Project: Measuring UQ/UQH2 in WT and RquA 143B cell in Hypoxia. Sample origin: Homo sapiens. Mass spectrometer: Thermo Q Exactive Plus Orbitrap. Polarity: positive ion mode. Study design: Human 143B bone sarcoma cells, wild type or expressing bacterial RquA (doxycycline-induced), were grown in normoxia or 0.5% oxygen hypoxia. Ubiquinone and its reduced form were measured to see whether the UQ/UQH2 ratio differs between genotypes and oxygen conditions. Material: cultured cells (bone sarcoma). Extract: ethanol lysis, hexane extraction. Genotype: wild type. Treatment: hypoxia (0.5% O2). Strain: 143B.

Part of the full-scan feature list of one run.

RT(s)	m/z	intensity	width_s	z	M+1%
270	893.688	4.7e4	1	-	-
270	644.495	1.2e5	1	1	38
270	655.571	8.7e4	2	-	-
270	621.540	7.8e4	1	-	-
270	702.599	7.6e4	1	-	-
270	634.529	7.6e4	1	-	-
270	727.571	5.3e4	2	-	-
270	614.456	5.2e4	1	-	-
270	689.624	1.1e5	2	-	-
270	650.446	4.0e4	1	-	-
271	695.561	1.4e5	2	1	49
271	690.639	1.2e5	2	1	35
271	700.567	1.1e5	2	-	-
271	666.491	6.7e4	1	-	-
271	654.470	5.9e4	1	-	-
271	619.618	5.1e4	1	-	-
271	897.728	4.2e4	2	-	-
271	921.758	4.2e4	2	-	-
271	698.575	4.2e4	1	-	-
271	916.695	4.0e4	1	-	-
271	699.553	1.5e5	1	-	-
271	687.616	1.5e5	2	-	-
271	603.536	1.3e5	4	-	-
271	618.622	1.3e5	2	-	-
271	619.514	8.0e4	1	-	-
271	685.532	7.3e4	1	-	-
271	617.640	5.8e4	1	-	-
271	667.641	5.1e4	1	-	-
271	609.585	4.7e4	2	-	-
271	655.477	4.7e4	1	1	38
271	895.712	4.6e4	2	-	-
271	642.652	4.5e4	2	-	-
271	731.557	4.2e4	2	-	-
271	714.547	4.0e4	1	-	-
271	896.750	4.0e4	2	-	-
271	620.530	3.9e4	2	-	-
271	616.626	1.7e5	2	-	-
271	673.504	1.2e5	1	1	40
271	656.567	5.0e4	1	-	-
271	649.447	3.9e4	3	-	-
